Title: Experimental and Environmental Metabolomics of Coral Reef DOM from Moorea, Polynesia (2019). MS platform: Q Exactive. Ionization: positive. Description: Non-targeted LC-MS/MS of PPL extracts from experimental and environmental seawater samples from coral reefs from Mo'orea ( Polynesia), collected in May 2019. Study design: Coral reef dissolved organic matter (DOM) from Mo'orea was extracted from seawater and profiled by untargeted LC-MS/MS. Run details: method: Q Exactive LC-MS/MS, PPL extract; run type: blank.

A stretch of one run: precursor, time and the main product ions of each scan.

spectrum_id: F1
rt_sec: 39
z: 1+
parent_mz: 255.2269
MZ: [85.0286, 85.0650, 149.0965, 153.1587, 154.0866, 187.0967, 191.1071, 209.1168, 255.2267]
RelativeIntensity: [100.0, 2.8, 2.3, 2.8, 2.4, 20.6, 3.0, 2.1, 62.5]

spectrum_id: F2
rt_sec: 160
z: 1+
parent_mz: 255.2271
MZ: [80.9480, 85.0286, 85.0649, 153.1583, 187.0969, 191.1068, 255.2269]
RelativeIntensity: [2.9, 100.0, 4.2, 2.8, 18.1, 2.1, 61.7]

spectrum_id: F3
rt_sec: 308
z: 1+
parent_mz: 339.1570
MZ: [80.9482, 88.8656, 95.0858, 110.0367, 142.9388, 279.1351, 301.8064, 322.1324, 327.0465, 339.1576]
RelativeIntensity: [4.8, 4.6, 4.2, 5.1, 80.2, 4.1, 3.9, 4.9, 5.2, 100.0]

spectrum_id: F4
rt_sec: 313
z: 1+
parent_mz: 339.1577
MZ: [123.0810, 142.9387, 285.1494, 339.1578]
RelativeIntensity: [3.7, 73.4, 3.8, 100.0]

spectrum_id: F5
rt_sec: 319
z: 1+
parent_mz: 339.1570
MZ: [81.0705, 142.9388, 154.9691, 321.1725, 339.1572]
RelativeIntensity: [3.0, 90.4, 3.6, 3.7, 100.0]

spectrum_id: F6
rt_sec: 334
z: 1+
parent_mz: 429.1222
MZ: [80.9481, 371.1149, 371.1631, 429.1260]
RelativeIntensity: [11.4, 3.4, 100.0, 3.2]

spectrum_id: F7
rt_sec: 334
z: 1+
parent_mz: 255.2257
MZ: [85.0286, 85.0650, 109.1013, 153.1588, 187.0968, 210.1862, 237.1849, 240.1146, 255.2261]
RelativeIntensity: [100.0, 3.9, 3.2, 2.8, 21.0, 3.8, 2.9, 2.6, 65.6]

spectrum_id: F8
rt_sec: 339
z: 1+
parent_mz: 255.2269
MZ: [85.0286, 85.0649, 153.1583, 187.0967, 255.2267]
RelativeIntensity: [100.0, 2.8, 2.8, 20.4, 70.5]

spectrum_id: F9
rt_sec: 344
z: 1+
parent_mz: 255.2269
MZ: [85.0286, 85.0648, 153.1584, 187.0966, 240.1146, 255.2267]
RelativeIntensity: [100.0, 3.0, 2.7, 21.4, 2.2, 73.5]

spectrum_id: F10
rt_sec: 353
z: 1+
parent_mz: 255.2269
MZ: [85.0286, 85.0649, 153.1589, 187.0967, 240.1154, 255.2267]
RelativeIntensity: [100.0, 2.0, 2.4, 19.0, 3.0, 69.1]

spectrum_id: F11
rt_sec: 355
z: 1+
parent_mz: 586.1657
MZ: [91.8751, 91.8886, 174.9182, 188.2399, 214.0336, 226.8826, 279.0816, 357.0504, 359.0275, 551.9857]
RelativeIntensity: [41.0, 96.3, 47.1, 48.6, 42.6, 42.2, 45.6, 100.0, 75.0, 49.3]

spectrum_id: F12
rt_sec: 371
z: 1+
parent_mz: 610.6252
MZ: [91.0573, 167.0555, 182.8950, 239.0961, 281.2946, 282.2789, 282.3092, 285.0095, 299.0628, 299.3071, 309.3260, 310.3114, 327.3372, 355.0708, 402.2893, 537.5357, 565.5689, 610.6299]
RelativeIntensity: [26.0, 7.0, 5.7, 12.7, 23.1, 100.0, 5.4, 13.3, 13.2, 25.4, 15.0, 65.4, 11.3, 20.2, 5.1, 10.6, 19.1, 33.8]

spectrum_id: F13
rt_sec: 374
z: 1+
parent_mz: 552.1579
MZ: [91.0576, 149.0454, 167.0558, 181.0711, 237.0797, 239.0946, 270.2437, 281.0514, 283.0302, 299.0621, 344.9769, 352.3212, 359.0287, 415.0374, 503.1086]
RelativeIntensity: [8.4, 9.1, 19.4, 2.5, 4.8, 6.1, 8.2, 12.0, 4.1, 100.0, 11.9, 3.2, 6.8, 11.3, 14.0]

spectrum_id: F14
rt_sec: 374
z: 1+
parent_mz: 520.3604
MZ: [91.8910, 192.8768, 251.0469, 307.1097, 307.1420, 327.9348, 363.1718, 419.2344, 475.2978, 520.3572]
RelativeIntensity: [4.5, 4.4, 38.7, 68.7, 6.6, 5.3, 100.0, 40.0, 15.4, 9.8]

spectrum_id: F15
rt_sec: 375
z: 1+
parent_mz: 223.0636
MZ: [121.0677, 136.0095, 136.0884, 149.0234, 156.9692, 177.1138, 195.1245, 223.0640]
RelativeIntensity: [5.9, 6.4, 10.1, 12.7, 9.0, 16.1, 9.3, 100.0]

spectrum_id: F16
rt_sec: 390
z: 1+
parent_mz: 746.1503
MZ: [91.0575, 133.0859, 149.0453, 167.0562, 223.0642, 225.0433, 239.0956, 281.0523, 285.0101, 299.0619, 344.9770, 355.0707, 357.0696, 359.0295, 415.0376, 418.9961, 433.0467, 489.0564]
RelativeIntensity: [74.5, 11.1, 12.1, 18.7, 32.7, 35.0, 14.5, 10.1, 13.5, 89.2, 59.7, 30.3, 9.1, 16.1, 100.0, 58.1, 9.0, 36.4]

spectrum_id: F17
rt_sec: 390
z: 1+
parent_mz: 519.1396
MZ: [91.0577, 91.8876, 104.9908, 149.0451, 167.0558, 223.0644, 225.0424, 239.0960, 281.0519, 283.0311, 287.8185, 299.0622, 299.0937, 344.9757, 347.8056, 354.6843, 359.0286, 415.0397]
RelativeIntensity: [17.4, 10.2, 3.9, 19.6, 31.7, 4.6, 6.1, 14.1, 14.1, 5.3, 5.1, 100.0, 6.8, 21.7, 4.1, 4.2, 9.4, 11.1]

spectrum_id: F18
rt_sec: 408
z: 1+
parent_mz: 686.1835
MZ: [91.0575, 149.0455, 167.0556, 223.0640, 225.0433, 227.0227, 268.9793, 281.0513, 283.0312, 285.0099, 297.0826, 299.0621, 303.0219, 355.0703, 359.0293, 371.1015, 373.0813, 429.0894]
RelativeIntensity: [27.8, 2.2, 4.8, 48.6, 41.0, 7.7, 5.9, 10.6, 7.6, 26.6, 13.6, 100.0, 2.5, 93.9, 18.5, 13.8, 11.6, 16.1]

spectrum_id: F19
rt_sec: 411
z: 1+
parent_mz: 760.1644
MZ: [91.0573, 107.0524, 237.0801, 285.0110, 299.0623, 355.0703, 357.0144, 359.0282, 371.0651, 418.9972, 445.0840, 489.0575]
RelativeIntensity: [9.6, 7.2, 2.6, 6.5, 5.0, 8.0, 2.3, 11.9, 100.0, 3.6, 15.9, 2.8]

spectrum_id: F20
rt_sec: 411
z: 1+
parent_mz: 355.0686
MZ: [77.9022, 91.0575, 268.9784, 285.0098, 303.0197, 355.0705]
RelativeIntensity: [4.9, 100.0, 20.8, 69.2, 17.5, 68.4]

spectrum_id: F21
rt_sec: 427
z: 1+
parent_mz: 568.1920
MZ: [91.0574, 149.0450, 167.0556, 223.0639, 225.0431, 237.0795, 268.9787, 281.0510, 283.0309, 285.0099, 299.0620, 303.0204, 344.9769, 355.0703, 359.0290, 371.1015, 373.0811, 415.0370]
RelativeIntensity: [49.6, 10.7, 22.7, 29.4, 24.5, 87.4, 7.3, 12.0, 7.4, 36.4, 100.0, 5.4, 11.8, 53.4, 12.9, 16.3, 6.3, 7.5]

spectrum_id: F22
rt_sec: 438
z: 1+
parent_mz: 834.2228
MZ: [91.0574, 167.0558, 223.0639, 225.0439, 239.0945, 268.9793, 281.0518, 285.0103, 299.0620, 303.0207, 344.9788, 355.0705, 356.0708, 357.0693, 359.0294, 371.1023, 373.0804, 429.0900]
RelativeIntensity: [59.9, 15.5, 22.8, 15.6, 7.0, 9.7, 10.5, 41.8, 76.5, 8.9, 7.4, 100.0, 7.4, 7.9, 46.6, 22.8, 15.6, 26.0]

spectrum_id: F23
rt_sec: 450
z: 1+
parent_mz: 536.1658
MZ: [91.0575, 149.0451, 167.0556, 221.0851, 223.0642, 225.0439, 239.0953, 281.0513, 283.0309, 299.0621, 344.9768, 359.0293, 415.0379, 503.1089]
RelativeIntensity: [15.6, 18.9, 30.0, 2.6, 4.0, 5.1, 9.1, 13.7, 5.2, 100.0, 18.7, 8.2, 12.7, 3.9]

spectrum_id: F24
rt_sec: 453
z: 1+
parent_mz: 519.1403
MZ: [91.0575, 149.0451, 167.0557, 221.0848, 223.0641, 225.0434, 239.0952, 266.9993, 281.0513, 283.0306, 299.0622, 344.9770, 359.0291, 415.0376]
RelativeIntensity: [21.3, 22.1, 36.5, 2.4, 4.1, 7.0, 6.8, 3.0, 12.6, 12.5, 100.0, 24.7, 10.2, 10.7]

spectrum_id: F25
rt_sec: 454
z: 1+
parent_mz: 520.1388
MZ: [91.0575, 149.0451, 167.0556, 168.0557, 225.0436, 239.0954, 240.0951, 281.0510, 282.0516, 283.0309, 284.0316, 299.0620, 300.0626, 344.9772, 345.9771, 359.0288, 360.0291, 416.0384]
RelativeIntensity: [36.3, 29.7, 46.8, 16.2, 6.5, 10.1, 6.1, 10.3, 11.9, 11.5, 11.7, 83.1, 100.0, 17.3, 24.9, 6.8, 11.9, 15.4]

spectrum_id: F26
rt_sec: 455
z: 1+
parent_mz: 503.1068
MZ: [91.0575, 149.0450, 167.0556, 221.0845, 239.0951, 281.0511, 283.0309, 299.0620, 344.9768, 359.0292, 415.0370, 503.1101]
RelativeIntensity: [24.5, 31.8, 51.7, 3.1, 11.7, 10.7, 8.0, 100.0, 32.1, 12.9, 17.2, 2.3]

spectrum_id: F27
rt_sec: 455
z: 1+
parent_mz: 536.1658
MZ: [91.0574, 149.0450, 167.0556, 221.0845, 223.0638, 225.0431, 239.0952, 281.0512, 283.0306, 299.0620, 344.9768, 359.0287, 415.0371, 503.1079]
RelativeIntensity: [9.2, 19.6, 26.2, 3.4, 4.7, 4.7, 8.3, 13.6, 5.5, 100.0, 15.5, 9.2, 15.9, 5.8]

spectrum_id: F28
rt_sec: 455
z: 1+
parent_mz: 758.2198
MZ: [91.0575, 149.0451, 167.0555, 221.0849, 225.0436, 227.0230, 239.0954, 281.0522, 283.0312, 285.0106, 299.0620, 341.0191, 344.9773, 355.0717, 359.0289, 415.0388, 429.0887, 503.1058]
RelativeIntensity: [35.1, 19.3, 34.1, 8.3, 15.2, 2.8, 23.8, 10.5, 4.1, 9.7, 100.0, 3.8, 17.5, 13.9, 44.5, 13.3, 9.1, 8.9]

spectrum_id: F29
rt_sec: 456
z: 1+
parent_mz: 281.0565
MZ: [159.8626, 172.0740, 217.2374, 266.9995, 281.0524]
RelativeIntensity: [67.2, 57.1, 55.9, 90.7, 100.0]

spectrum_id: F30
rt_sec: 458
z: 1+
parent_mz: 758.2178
MZ: [91.0575, 149.0452, 167.0557, 221.0845, 225.0434, 239.0952, 281.0513, 283.0313, 285.0102, 299.0274, 299.0622, 344.9777, 355.0709, 359.0288, 415.0378, 418.9955, 429.0891, 503.1072]
RelativeIntensity: [34.6, 23.4, 32.7, 7.0, 19.4, 24.1, 10.3, 5.7, 10.9, 3.5, 100.0, 14.9, 15.3, 38.7, 14.5, 3.8, 14.8, 7.9]
